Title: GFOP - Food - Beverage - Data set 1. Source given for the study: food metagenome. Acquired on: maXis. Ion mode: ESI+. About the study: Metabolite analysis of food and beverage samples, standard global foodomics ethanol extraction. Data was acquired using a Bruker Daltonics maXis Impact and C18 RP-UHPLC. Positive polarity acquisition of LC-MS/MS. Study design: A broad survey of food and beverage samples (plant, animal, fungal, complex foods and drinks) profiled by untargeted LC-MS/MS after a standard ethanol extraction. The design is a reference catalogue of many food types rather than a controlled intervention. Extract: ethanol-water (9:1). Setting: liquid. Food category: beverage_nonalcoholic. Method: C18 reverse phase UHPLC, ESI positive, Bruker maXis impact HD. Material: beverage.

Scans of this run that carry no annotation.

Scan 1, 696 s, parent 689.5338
689.5323	100
687.5149	50
686.4512	5
601.4757	6
550.4498	6
335.2486	4

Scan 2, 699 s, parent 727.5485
727.5500	100
725.5341	13
685.4338	4
611.4661	4
589.4512	4
321.2430	4
293.2062	5
184.0714	6

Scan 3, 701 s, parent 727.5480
727.5502	100
725.5311	15
725.1530	3
686.4438	3
639.4902	4
611.4613	4
447.3051	4
321.2414	8
319.2273	5
317.2108	3

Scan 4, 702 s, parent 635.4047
633.4621	7
579.4479	8
578.4493	33
577.4451	100
411.3459	6
405.3007	6
349.2360	6
327.2536	9
82.9459	6
80.9483	19

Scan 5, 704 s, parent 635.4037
633.4617	4
579.4522	9
578.4481	37
577.4432	100
461.3471	5
440.3865	6
439.3839	8
327.2517	5
299.2258	9
80.9483	26

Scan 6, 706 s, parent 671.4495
605.4695	11
604.4625	38
603.4609	100
487.3738	7
465.3937	4
459.3469	4
437.3651	7
419.2785	3
321.2038	5
299.2216	7

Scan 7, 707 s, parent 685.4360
685.4357	100

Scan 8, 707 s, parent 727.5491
727.5494	10
688.4467	2
687.4437	10
686.4393	41
685.4358	100
445.2938	1
319.2252	2

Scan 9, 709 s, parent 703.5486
703.5485	74
701.5337	100
615.4919	4
613.4819	7
577.4451	4
445.2914	9
383.3185	6
321.2401	5
319.2266	12
293.2113	3

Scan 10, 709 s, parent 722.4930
686.4415	26
685.4362	100
664.4503	4
663.4510	9
608.3975	6
607.3907	11
552.3361	5
551.3280	13
496.2699	4
495.2665	11

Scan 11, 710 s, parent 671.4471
605.4696	6
604.4625	36
603.4592	100
515.4067	4
494.4258	4
493.4276	7
409.3314	4
321.2063	4
299.2226	8
293.2083	3

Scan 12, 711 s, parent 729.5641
729.5630	86
727.5488	100
687.4488	7
686.4404	21
685.4368	40
639.5001	9
604.4691	6
603.4590	10
445.2937	11
319.2235	16

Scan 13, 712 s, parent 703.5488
703.5470	100
701.5328	75
615.4980	7
613.4802	4
447.3141	5
383.3166	4
321.2389	6
319.2242	11
293.2090	4
291.1930	4

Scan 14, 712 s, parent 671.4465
605.4654	14
604.4620	41
603.4601	100
587.4615	6
515.4110	6
493.4248	8
409.3269	5
383.3135	4
299.2230	4
293.2097	6

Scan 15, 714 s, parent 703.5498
703.5475	100
701.5320	98
615.4914	5
613.4783	7
445.2914	6
421.2919	4
409.3364	4
383.3167	5
319.2227	8
293.2071	7

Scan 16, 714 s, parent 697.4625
631.4852	7
630.4765	36
629.4766	100
613.4870	7
519.4408	10
445.2902	5
419.2764	5
327.2561	8
319.2245	10
293.2122	7

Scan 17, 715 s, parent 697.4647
631.4990	7
630.4782	47
629.4761	100
613.4772	9
564.4736	8
563.4649	16
559.5151	11
445.2903	8
327.2561	6
293.2065	8

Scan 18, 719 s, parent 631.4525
629.4741	14
629.4097	2
565.4709	9
564.4686	38
563.4647	100
560.5129	3
519.4371	2
407.3147	3
285.2446	3
90.9767	7

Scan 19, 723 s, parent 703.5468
703.5474	100
701.5317	24
587.4689	4
559.4441	3
475.3384	6
447.3077	3
384.3210	3
322.2430	3
321.2389	10
293.2108	5

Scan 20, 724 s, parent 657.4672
655.4883	26
654.4280	8
592.4594	11
591.4575	39
590.4852	52
589.4817	100
567.4339	5

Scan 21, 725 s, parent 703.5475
703.5483	100
701.5312	11
588.4711	3
587.4676	7
475.3405	5
447.3078	4
411.3466	3
383.3164	4
321.2391	12
293.2086	8

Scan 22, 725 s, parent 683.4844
681.5109	9
618.4878	5
617.4804	16
616.4995	45
615.4957	100
411.3534	3
383.3185	6

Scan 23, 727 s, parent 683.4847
681.5002	17
618.4922	8
617.4793	30
616.4992	41
615.4935	100
90.9768	5

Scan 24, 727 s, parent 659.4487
656.4964	7
593.4643	7
592.4642	39
591.4609	100
590.4848	5
589.4778	10

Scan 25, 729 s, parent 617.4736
617.4756	100
615.5800	38
615.5016	13
558.0034	6
540.0043	21
529.4224	9
508.4446	7
507.4465	18
455.9826	8
313.2430	9

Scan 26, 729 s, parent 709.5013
707.5703	37
707.5204	19
706.5706	100
706.4681	17
706.1334	14
705.7886	10
705.5604	19
643.5074	10
642.5176	42
641.5116	64

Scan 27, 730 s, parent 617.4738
617.4756	100
615.5802	52
615.5026	25
540.0026	49
507.4441	15
477.9913	14
393.9759	10
369.2999	9
339.2516	9

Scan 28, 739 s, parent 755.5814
755.5803	100
689.5181	3
640.5007	3
639.5020	8
605.4681	5
473.3235	11
437.3681	3
320.2326	6
319.2243	13

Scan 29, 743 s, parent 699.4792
633.4949	11
632.4959	48
631.4938	100
515.4055	4
494.4243	4
493.4195	6
437.3609	6
383.3144	4
349.2400	6
327.2509	6

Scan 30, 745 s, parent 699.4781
633.4982	7
632.4948	36
631.4913	100
494.4333	3
493.4298	5
437.3658	4
383.3124	2
349.2336	2
327.2480	5
90.9768	3

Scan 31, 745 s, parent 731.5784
731.5817	100
729.5643	59
643.5281	5
445.2956	3
412.3519	3
411.3465	3
409.3283	3
323.2573	3
321.2380	6
319.2261	6

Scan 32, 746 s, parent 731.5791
731.5783	100
729.5650	83
615.4921	4
475.3295	4
449.3243	5
445.2892	4
411.3465	4
321.2388	8
320.2259	4
319.2231	10

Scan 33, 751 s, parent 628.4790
543.4368	33
522.4620	36
521.4563	100
431.3121	23
409.3311	30
383.3149	35
355.2849	37
353.2720	42
349.2369	32
327.2546	56

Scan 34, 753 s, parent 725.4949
725.4968	3
659.5135	11
658.5112	42
657.5063	100
592.4991	4
591.4953	12
429.3015	3
407.3183	4
377.2747	3
355.2861	4

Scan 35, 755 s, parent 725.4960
659.5095	6
658.5126	47
657.5076	100
591.4921	13
570.4588	3
569.4634	4
547.4749	10
429.2983	4
377.2659	4
355.2840	4

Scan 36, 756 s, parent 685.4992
683.5209	44
683.4429	5
619.5222	11
618.5146	36
617.5127	100
545.4566	5
433.3374	4
383.3184	3
381.3025	3

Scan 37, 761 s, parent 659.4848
657.5093	19
593.5033	11
592.5016	42
591.4961	100
313.2772	5
90.9774	6

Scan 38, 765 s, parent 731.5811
731.5795	100
729.5638	9
615.4985	5
592.5017	5
476.3449	3
475.3431	4
411.3458	3
322.2505	2
321.2379	9
293.2119	3

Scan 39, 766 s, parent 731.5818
731.5805	100
729.5663	14
615.5005	8
592.5063	3
587.4659	3
503.3736	3
475.3421	5
322.2420	3
321.2380	12
293.2079	5

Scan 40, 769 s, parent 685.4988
683.5231	6
683.4233	8
620.4971	9
619.4913	31
618.5170	43
617.5116	100
90.9787	8

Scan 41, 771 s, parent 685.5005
683.9638	4
683.5187	8
683.4393	7
620.4925	24
619.4921	100
618.5112	28
617.5100	61
509.4568	6
355.2722	4

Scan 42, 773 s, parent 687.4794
685.4338	7
621.4986	5
620.4955	43
619.4905	100
618.5345	11
617.5129	25
531.4380	9
509.4572	11
355.2834	6
90.9760	5

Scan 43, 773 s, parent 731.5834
731.5792	100
729.5696	5
643.5261	2
615.4988	5
477.3610	2
448.3102	2
447.3109	3
411.3494	3
321.2388	10
294.2196	2

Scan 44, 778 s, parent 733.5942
733.5966	99
731.5801	100
617.5165	5
615.4956	5
477.3557	3
447.3064	4
411.3463	7
323.2503	6
321.2386	10
293.2084	6

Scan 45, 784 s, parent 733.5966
733.5955	100
731.5818	47
645.5194	6
617.5146	5
605.5062	7
477.3629	8
433.3286	5
411.3421	9
321.2411	10
164.0081	8
